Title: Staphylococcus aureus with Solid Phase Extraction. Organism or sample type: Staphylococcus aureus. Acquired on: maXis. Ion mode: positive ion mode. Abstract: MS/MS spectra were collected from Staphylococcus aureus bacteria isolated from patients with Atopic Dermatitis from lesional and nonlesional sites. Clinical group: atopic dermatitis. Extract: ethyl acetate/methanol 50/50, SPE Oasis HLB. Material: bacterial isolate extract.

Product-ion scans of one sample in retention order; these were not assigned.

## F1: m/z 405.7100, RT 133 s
86.100[167] 120.081[196] 136.076[999] 147.041[338] 181.097[170] 211.106[187] 244.130[818] 245.120[159] 245.134[176] 258.139[264] 268.149[153] 272.098[156] 303.154[204] 308.115[170] 346.171[170] 370.194[156] 403.156[457] 405.710[301]

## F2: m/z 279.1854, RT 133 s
96.095[52] 106.043[54] 116.069[999] 117.074[54] 129.101[249] 156.069[54] 170.140[56] 183.145[58] 185.164[116] 197.161[58] 212.138[183] 230.148[412] 238.155[88] 242.185[74] 250.141[48] 256.162[193] 267.176[56] 268.171[54]

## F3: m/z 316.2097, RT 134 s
101.067[117] 102.090[216] 109.101[115] 116.076[152] 118.084[251] 120.080[109] 155.831[123] 173.127[148] 195.075[109] 201.122[417] 219.128[127] 227.140[123] 230.107[119] 230.154[117] 231.172[206] 273.116[111] 299.125[140] 316.207[999]

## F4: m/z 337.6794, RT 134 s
116.068[220] 130.101[144] 136.075[295] 143.116[865] 147.079[134] 170.067[164] 171.067[170] 171.115[766] 197.122[144] 199.097[246] 216.084[183] 223.144[174] 233.161[279] 234.129[151] 244.127[999] 245.120[246] 261.112[197] 321.106[147]

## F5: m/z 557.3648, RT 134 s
217.119[183] 218.095[115] 229.153[167] 245.107[999] 246.112[129] 256.163[138] 259.113[122] 270.151[167] 271.083[115] 281.183[138] 283.150[127] 329.225[96] 369.248[96] 380.260[101] 442.304[174] 540.146[101] 555.237[134] 557.368[858]

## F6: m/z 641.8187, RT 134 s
209.085[112] 217.115[395] 235.117[256] 249.094[111] 266.127[100] 269.098[238] 314.173[999] 315.178[186] 318.152[110] 346.172[120] 363.176[133] 364.175[188] 391.174[163] 397.166[437] 398.168[142] 474.209[100] 485.724[101] 641.825[293]

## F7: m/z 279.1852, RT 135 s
84.083[74] 86.093[86] 101.105[79] 116.067[999] 120.078[89] 129.104[151] 130.033[116] 130.106[77] 132.094[71] 181.137[78] 185.127[66] 212.176[74] 223.151[69] 225.157[69] 230.150[128] 260.086[77] 263.183[71] 270.184[133]

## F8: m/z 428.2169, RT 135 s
101.068[180] 110.072[202] 166.061[149] 183.152[170] 211.143[165] 217.116[999] 218.114[216] 235.115[426] 241.114[147] 266.120[225] 269.106[478] 296.158[235] 314.168[621] 324.657[144] 363.176[173] 380.141[190] 391.168[167] 397.165[314]

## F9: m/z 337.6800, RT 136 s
84.040[107] 84.078[154] 143.115[397] 147.074[177] 148.057[97] 171.077[107] 171.113[180] 227.099[159] 233.135[219] 233.161[198] 234.130[104] 244.125[999] 244.159[251] 251.986[130] 261.118[146] 261.158[183] 278.068[115] 313.179[175]

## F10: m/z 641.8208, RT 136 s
166.060[270] 194.115[93] 195.115[118] 199.105[107] 217.112[443] 235.119[280] 266.119[233] 269.105[289] 294.110[99] 314.170[999] 315.164[169] 317.142[115] 363.174[100] 364.187[165] 391.167[182] 397.131[146] 397.160[190] 641.814[182]

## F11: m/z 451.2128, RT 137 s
86.097[49] 110.074[101] 116.073[96] 180.150[45] 217.096[42] 217.136[42] 231.054[42] 232.124[52] 248.145[84] 264.098[44] 266.162[47] 279.081[49] 279.132[999] 280.135[100] 281.136[142] 296.123[47] 314.165[50] 451.217[65]

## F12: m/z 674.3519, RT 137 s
198.119[60] 227.104[48] 233.126[237] 244.127[999] 245.133[125] 261.122[74] 268.165[76] 376.194[78] 504.246[345] 505.243[82] 674.357[533]

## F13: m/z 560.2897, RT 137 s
101.068[82] 197.120[85] 201.079[108] 203.015[93] 203.104[137] 205.102[105] 217.117[999] 218.091[94] 218.117[96] 228.165[90] 230.112[82] 231.096[84] 233.132[85] 263.104[112] 266.109[94] 305.174[110] 331.204[102] 344.181[117]

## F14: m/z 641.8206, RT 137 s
195.036[220] 209.092[226] 217.115[547] 234.128[183] 235.116[213] 245.894[177] 254.154[200] 267.062[226] 269.107[718] 292.197[223] 294.131[324] 314.175[999] 315.175[396] 339.195[216] 363.182[373] 379.113[216] 397.160[537] 641.827[344]

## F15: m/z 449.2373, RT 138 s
106.052[135] 110.070[288] 126.050[137] 171.073[113] 171.117[226] 175.127[125] 187.102[185] 199.097[117] 207.126[121] 235.128[121] 267.119[123] 278.149[169] 279.135[999] 280.123[167] 328.401[179] 342.180[151] 347.691[131] 447.191[387]

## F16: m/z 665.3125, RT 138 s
201.115[206] 203.105[648] 204.108[136] 229.112[228] 244.125[161] 273.142[147] 300.149[306] 301.164[159] 302.159[145] 348.149[150] 366.160[267] 385.093[142] 405.693[231] 463.228[164] 464.226[153] 560.270[270] 620.255[173] 665.311[999]

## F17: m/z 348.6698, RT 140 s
107.044[102] 125.093[123] 143.116[921] 145.126[115] 171.078[102] 171.111[999] 172.119[121] 204.063[129] 223.072[147] 244.129[323] 261.174[125] 282.151[111] 283.104[123] 291.195[115] 301.085[106] 301.111[411] 302.132[108] 347.153[131]

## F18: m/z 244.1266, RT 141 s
86.078[158] 86.090[311] 132.076[260] 184.112[316] 197.125[999] 215.040[297] 225.123[260] 227.175[172]

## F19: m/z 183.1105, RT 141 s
99.057[169] 115.940[82] 123.950[68] 131.978[175] 140.080[101] 141.961[162] 155.116[351] 159.969[238] 177.977[86] 183.108[999]

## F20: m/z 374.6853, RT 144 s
130.045[109] 167.078[374] 178.053[100] 185.094[278] 187.080[101] 215.077[157] 217.136[215] 233.091[217] 243.075[297] 244.166[999] 245.146[114] 245.171[149] 259.077[139] 261.089[114] 340.124[111] 361.190[106] 372.191[103] 373.026[91]

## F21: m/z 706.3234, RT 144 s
104.036[88] 171.076[74] 216.141[78] 217.070[101] 251.118[167] 274.103[80] 331.163[468] 332.165[73] 341.183[165] 355.416[74] 385.172[87] 407.245[85] 428.214[999] 429.215[249] 430.213[98] 497.207[76] 644.004[88] 706.320[454]

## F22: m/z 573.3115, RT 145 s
169.105[76] 173.087[26] 197.072[40] 197.098[149] 226.118[56] 235.115[41] 241.137[27] 245.113[73] 311.179[41] 332.194[28] 376.177[28] 413.224[36] 424.186[27] 459.226[32] 476.256[68] 556.280[75] 557.300[46] 573.310[999]

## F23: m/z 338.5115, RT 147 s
84.081[140] 104.052[187] 110.071[889] 129.102[307] 130.084[199] 147.107[203] 157.099[99] 185.164[109] 205.107[93] 226.158[264] 233.163[103] 244.163[999] 245.169[97] 250.130[91] 266.160[143] 312.155[150] 313.183[196] 327.152[89]

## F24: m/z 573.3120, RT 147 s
116.068[134] 120.077[140] 213.116[124] 217.128[206] 221.076[159] 230.094[128] 244.122[118] 245.108[144] 245.125[112] 249.092[165] 286.182[120] 314.173[130] 330.199[110] 429.239[153] 470.237[124] 558.292[150] 570.289[155] 573.312[999]

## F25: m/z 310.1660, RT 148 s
84.079[41] 104.052[999] 147.110[72] 181.094[43] 217.130[98] 218.136[51] 226.148[82] 244.130[53] 244.164[539] 245.127[91] 300.170[49] 310.164[126]

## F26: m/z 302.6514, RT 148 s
111.070[156] 116.069[999] 130.049[62] 136.075[365] 146.059[215] 159.095[230] 195.128[153] 201.127[103] 227.087[112] 228.099[121] 243.996[94] 251.053[80] 261.115[162] 285.120[283] 286.110[180] 301.136[121]

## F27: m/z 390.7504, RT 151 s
129.105[188] 136.078[123] 144.081[164] 148.084[172] 208.129[134] 209.095[172] 211.125[112] 228.098[142] 234.060[126] 244.131[999] 244.170[123] 247.100[164] 274.122[123] 275.109[147] 285.132[186] 320.171[156] 323.246[145] 372.203[156]

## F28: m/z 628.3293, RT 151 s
155.083[80] 167.110[86] 186.123[222] 205.088[82] 215.141[75] 225.111[72] 240.124[73] 245.108[130] 249.087[69] 284.118[210] 285.125[93] 311.183[84] 415.220[999] 416.216[206] 417.221[83] 458.237[69] 620.559[72] 628.330[502]

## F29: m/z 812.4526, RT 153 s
158.088[195] 183.148[212] 194.027[165] 211.135[204] 213.164[141] 217.112[367] 268.158[199] 285.151[225] 310.214[139] 312.187[999] 313.196[174] 318.074[191] 318.166[497] 381.245[154] 496.284[201] 528.296[493] 529.307[221] 812.442[647]

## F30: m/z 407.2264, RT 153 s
86.100[240] 120.061[197] 159.075[218] 172.110[197] 180.986[267] 183.147[461] 186.084[270] 187.071[437] 197.097[274] 211.142[301] 213.086[264] 217.116[999] 228.175[200] 244.133[221] 245.110[197] 258.145[221] 283.046[249] 312.190[341]

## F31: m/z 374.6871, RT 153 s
147.111[102] 167.079[527] 168.083[70] 185.091[277] 215.085[204] 217.131[245] 226.154[64] 233.094[336] 243.078[115] 244.162[999] 245.127[54] 245.165[150] 261.087[106] 340.131[71] 341.131[48]

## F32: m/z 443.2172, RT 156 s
86.086[110] 104.053[177] 110.072[265] 116.068[999] 175.112[113] 185.163[513] 211.137[158] 213.156[362] 233.122[184] 240.129[138] 244.132[120] 245.122[164] 263.137[124] 300.226[105] 320.659[124] 395.210[198] 417.180[134] 443.221[408]

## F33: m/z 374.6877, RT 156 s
94.069[55] 140.066[72] 167.081[791] 168.084[151] 185.090[398] 215.084[131] 217.135[225] 218.133[98] 226.154[102] 233.091[438] 243.078[173] 244.085[83] 244.165[999] 245.130[126] 245.163[148] 261.089[248] 263.133[53] 340.132[140]

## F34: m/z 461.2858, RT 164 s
110.067[112] 120.081[113] 178.145[86] 197.135[87] 198.129[106] 211.142[104] 223.152[553] 224.158[101] 229.156[128] 235.148[97] 249.125[109] 251.149[540] 252.158[86] 392.222[95] 419.060[77] 433.276[95] 459.258[195] 461.285[999]

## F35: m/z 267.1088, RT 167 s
85.100[103] 120.078[124] 156.034[117] 163.197[31] 244.018[86] 249.021[61] 249.268[69] 267.108[999]

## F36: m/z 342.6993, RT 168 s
86.095[101] 102.060[111] 132.103[134] 133.059[81] 143.112[71] 183.137[73] 185.162[218] 211.149[98] 213.086[791] 213.157[267] 214.087[127] 215.136[408] 230.113[999] 231.168[87] 243.133[675] 251.150[96] 285.178[74] 341.186[107]

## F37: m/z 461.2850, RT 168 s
138.063[95] 178.134[144] 197.125[105] 200.182[109] 211.142[154] 223.154[272] 229.157[122] 245.127[108] 251.151[746] 263.141[473] 264.143[109] 344.097[107] 360.192[276] 361.187[107] 445.266[104] 459.188[107] 459.264[644] 461.283[999]

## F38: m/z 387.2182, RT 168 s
86.097[341] 106.050[999] 185.160[228] 186.131[298] 195.070[246] 197.100[239] 197.123[261] 201.119[408] 203.070[261] 203.100[408] 212.101[312] 243.206[220] 245.107[371] 278.167[268] 301.086[309] 303.156[220] 340.140[298] 345.048[264]

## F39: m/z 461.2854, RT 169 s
110.073[466] 169.130[154] 175.083[115] 178.134[267] 197.130[492] 198.126[150] 211.146[178] 213.164[115] 223.153[509] 229.152[320] 245.117[118] 251.148[545] 263.132[302] 264.137[227] 360.190[697] 458.276[146] 459.258[999] 461.280[389]

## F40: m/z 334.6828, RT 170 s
133.060[71] 156.101[100] 164.105[88] 167.082[128] 183.147[188] 184.108[164] 195.076[217] 201.121[999] 202.121[168] 209.122[140] 212.101[563] 229.118[384] 229.152[465] 230.160[87] 249.156[158] 250.161[77] 309.156[99] 326.166[83]

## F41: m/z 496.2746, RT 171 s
106.053[280] 183.142[293] 205.130[297] 229.104[241] 260.127[276] 263.139[900] 264.140[383] 266.111[508] 286.171[366] 311.213[293] 328.221[245] 351.202[659] 352.202[487] 379.192[999] 455.087[258] 478.260[297] 479.266[388] 496.282[814]

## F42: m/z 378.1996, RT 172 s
86.093[257] 147.074[189] 185.164[231] 203.065[288] 211.138[318] 212.101[391] 229.152[964] 244.128[999] 245.130[181] 249.125[217] 263.140[186] 278.152[221] 290.142[167] 300.191[420] 304.133[179] 310.214[189] 311.186[186] 376.222[516]

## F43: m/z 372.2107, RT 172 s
86.095[423] 110.073[316] 169.103[604] 171.104[358] 183.150[999] 187.108[418] 197.098[460] 213.089[414] 214.133[618] 230.114[474] 244.107[302] 244.127[428] 255.170[302] 265.133[372] 278.151[655] 285.069[330] 286.175[548] 300.192[502]

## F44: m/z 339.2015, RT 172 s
86.091[87] 116.069[999] 117.073[240] 121.086[101] 122.072[118] 166.056[109] 167.093[95] 199.127[89] 212.124[91] 223.087[87] 229.153[114] 233.137[99] 239.107[361] 240.114[178] 245.117[93] 279.144[87] 317.905[126] 326.206[93]

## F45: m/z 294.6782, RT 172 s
95.058[240] 116.070[999] 117.071[68] 122.071[469] 123.076[70] 167.151[51] 194.101[70] 208.146[57] 210.155[62] 211.131[60] 218.070[45] 219.132[60] 229.028[47] 235.152[325] 236.155[41] 246.100[48] 263.149[641]

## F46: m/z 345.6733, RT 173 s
110.075[168] 116.071[660] 132.094[153] 141.108[160] 142.064[142] 183.152[225] 185.169[248] 201.121[857] 202.115[155] 213.154[329] 214.131[243] 229.104[155] 229.153[999] 230.152[248] 253.025[145] 271.154[145] 295.140[191] 311.184[215]

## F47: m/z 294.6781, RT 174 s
116.040[94] 116.068[999] 117.069[116] 122.055[86] 122.070[259] 159.015[145] 181.081[110] 194.116[104] 200.060[82] 235.153[96] 246.109[102] 253.255[122] 262.762[71] 263.149[581] 264.151[86] 265.146[77] 271.040[122] 293.044[77]

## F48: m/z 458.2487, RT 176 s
143.114[97] 169.106[137] 169.137[109] 178.135[120] 197.092[94] 200.137[101] 203.117[91] 214.131[213] 215.137[217] 216.111[161] 227.062[107] 249.134[97] 311.181[128] 344.165[99] 381.192[101] 413.241[96] 430.261[499] 458.244[999]

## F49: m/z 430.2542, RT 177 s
110.072[214] 215.145[230] 216.132[245] 217.129[922] 218.133[394] 230.111[517] 231.112[249] 243.133[417] 244.163[241] 245.125[999] 246.115[237] 262.155[310] 263.141[421] 271.075[375] 309.169[222] 359.208[253] 360.188[234] 376.091[241]

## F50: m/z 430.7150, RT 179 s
84.082[168] 130.090[177] 176.093[236] 184.138[189] 186.096[230] 205.051[199] 215.140[171] 216.122[410] 217.131[832] 218.136[406] 230.110[344] 231.111[360] 245.127[822] 246.137[239] 281.829[195] 359.205[999] 365.218[282] 397.166[270]

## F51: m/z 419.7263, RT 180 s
148.061[56] 155.081[139] 183.147[59] 195.115[49] 213.084[118] 213.163[46] 217.133[144] 224.136[83] 230.068[56] 230.113[999] 231.110[54] 245.125[111] 252.135[61] 284.135[48] 337.060[54] 337.218[155] 365.222[207] 399.206[47]

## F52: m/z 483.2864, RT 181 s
155.073[44] 167.083[59] 183.148[68] 187.117[45] 211.141[133] 215.136[999] 216.138[95] 217.135[47] 309.197[44] 316.189[78]

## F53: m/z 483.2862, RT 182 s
101.072[48] 147.100[45] 171.115[70] 183.144[79] 184.148[78] 195.111[86] 199.108[43] 209.089[43] 211.139[177] 215.137[999] 216.137[133] 272.170[43] 295.155[56] 308.194[104] 316.178[128] 409.242[50] 465.252[67] 481.263[69]

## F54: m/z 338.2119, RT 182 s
87.066[149] 93.044[166] 110.067[146] 111.049[193] 116.069[999] 117.068[228] 153.015[161] 164.123[149] 178.128[136] 211.130[129] 215.137[354] 237.139[186] 245.127[156] 251.063[136] 251.149[218] 252.163[134] 278.076[131] 324.223[179]

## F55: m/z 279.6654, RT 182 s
93.073[120] 103.049[113] 104.053[118] 120.079[999] 121.085[100] 128.142[89] 164.114[111] 166.087[881] 167.112[142] 169.140[101] 171.117[88] 171.148[670] 180.097[113] 182.113[137] 197.128[108] 199.141[162] 231.112[209] 263.146[243]

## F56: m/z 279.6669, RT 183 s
95.088[242] 98.060[212] 103.055[294] 120.080[960] 125.131[127] 166.084[999] 167.120[379] 171.146[617] 182.118[320] 197.126[297] 199.137[669] 203.122[196] 207.109[150] 219.099[173] 231.097[307] 231.121[166] 245.078[144] 263.145[219]

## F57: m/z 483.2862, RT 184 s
169.128[45] 183.146[116] 211.146[97] 215.137[999] 216.138[87] 229.149[42] 308.192[43] 312.195[49] 316.186[67]

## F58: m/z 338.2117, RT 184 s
107.056[97] 116.068[999] 166.062[132] 166.097[83] 176.085[81] 192.076[105] 210.085[94] 212.099[80] 220.104[83] 223.140[113] 229.155[204] 237.131[355] 238.129[163] 251.149[183] 252.149[78] 261.137[153] 279.135[97] 320.210[104]

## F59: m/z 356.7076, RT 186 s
86.099[60] 183.115[68] 195.037[89] 195.121[73] 217.134[60] 221.227[56] 223.122[93] 229.152[999] 230.157[163] 231.137[55] 240.144[278] 241.145[64] 243.173[55] 244.161[77] 245.187[86] 291.162[60] 292.166[63] 342.257[56]

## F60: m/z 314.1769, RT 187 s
86.086[165] 116.068[159] 120.080[194] 127.079[147] 158.103[167] 169.134[150] 197.130[120] 208.137[147] 217.130[925] 218.135[212] 226.125[132] 229.089[217] 229.160[223] 230.150[238] 245.126[999] 246.096[135] 246.136[153] 253.136[185]

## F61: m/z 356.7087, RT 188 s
116.068[116] 183.121[101] 195.123[40] 199.176[43] 212.145[53] 215.138[44] 223.124[47] 227.174[101] 229.126[90] 229.153[999] 230.159[155] 240.140[105] 241.108[53] 245.183[44] 269.126[50] 291.159[49] 306.188[41] 309.198[54]

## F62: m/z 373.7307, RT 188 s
110.071[141] 166.089[157] 169.131[130] 184.144[130] 185.140[148] 200.132[267] 211.139[362] 217.130[132] 223.153[207] 251.150[999] 268.161[130] 280.173[201] 286.172[487] 287.182[154] 308.164[170] 321.114[132] 331.200[150] 348.196[300]

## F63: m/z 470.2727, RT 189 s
120.081[46] 143.116[55] 212.150[43] 217.131[166] 229.153[999] 230.153[105] 242.123[42] 245.123[42] 330.218[42] 342.183[49] 376.214[85] 439.278[43]

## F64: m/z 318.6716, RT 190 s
116.041[90] 116.071[999] 136.075[181] 155.080[48] 164.072[87] 165.141[70] 167.153[77] 183.145[83] 207.117[99] 233.129[281] 233.168[238] 234.169[59] 261.123[362] 261.155[164] 262.122[61] 262.161[48] 317.163[67]

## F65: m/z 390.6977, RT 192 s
95.049[154] 105.078[181] 110.075[214] 118.088[154] 141.101[193] 143.117[999] 171.111[881] 173.074[181] 193.090[178] 217.128[187] 227.171[217] 265.134[169] 266.151[166] 267.092[438] 285.117[172] 306.154[202] 344.173[214] 390.692[217]

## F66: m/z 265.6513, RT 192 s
86.079[203] 86.095[705] 87.097[192] 96.078[209] 111.070[169] 117.071[172] 120.075[310] 127.085[999] 155.082[871] 183.079[155] 186.098[213] 187.111[209] 217.131[388] 229.149[273] 230.165[196] 252.131[159] 256.146[277] 258.130[169]

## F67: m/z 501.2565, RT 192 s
183.149[46] 213.086[91] 230.112[999] 231.115[118] 337.227[74]

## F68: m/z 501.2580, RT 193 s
173.127[55] 213.084[58] 230.112[999] 231.115[116] 337.222[52]

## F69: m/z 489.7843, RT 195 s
169.140[48] 173.127[256] 198.119[110] 201.119[242] 203.100[95] 226.117[349] 227.114[60] 229.152[580] 243.107[73] 314.176[58] 323.132[50] 326.206[999] 327.211[263] 340.158[343] 341.160[59] 426.252[49] 453.243[318] 454.251[69]

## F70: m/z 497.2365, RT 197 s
116.069[999] 117.072[56] 119.046[65] 136.075[270] 172.109[48] 173.131[41] 184.072[46] 185.060[49] 230.060[44] 230.083[54] 245.113[79] 261.124[41] 279.125[40] 358.130[113] 376.179[59] 488.176[64] 489.273[40]

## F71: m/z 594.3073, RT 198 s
183.145[431] 197.125[137] 201.111[151] 203.062[220] 212.104[154] 235.148[175] 245.109[211] 245.128[339] 246.095[142] 263.141[274] 317.144[999] 318.129[332] 319.150[137] 337.221[265] 428.206[203] 508.246[142] 512.291[163] 585.319[139]

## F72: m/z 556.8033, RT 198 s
106.050[118] 116.069[999] 136.070[127] 183.148[91] 227.104[92] 229.096[101] 229.129[160] 233.128[317] 234.133[109] 261.122[179] 263.137[115] 279.143[94] 332.148[131] 376.179[209] 377.183[191] 426.157[96] 489.260[121] 499.240[95]

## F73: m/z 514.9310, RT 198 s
171.147[158] 173.126[64] 199.143[262] 217.132[61] 227.103[70] 245.112[999] 246.114[97] 342.179[107] 358.213[45] 427.269[44] 455.265[95] 472.292[64]

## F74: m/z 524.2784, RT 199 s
171.149[790] 172.146[88] 199.143[999] 200.142[91] 217.133[159] 245.114[270] 246.112[83] 380.198[84] 397.221[90] 425.209[777] 425.716[347] 426.222[78] 449.258[92] 480.253[156] 481.237[82] 494.268[76] 508.243[138] 524.285[79]
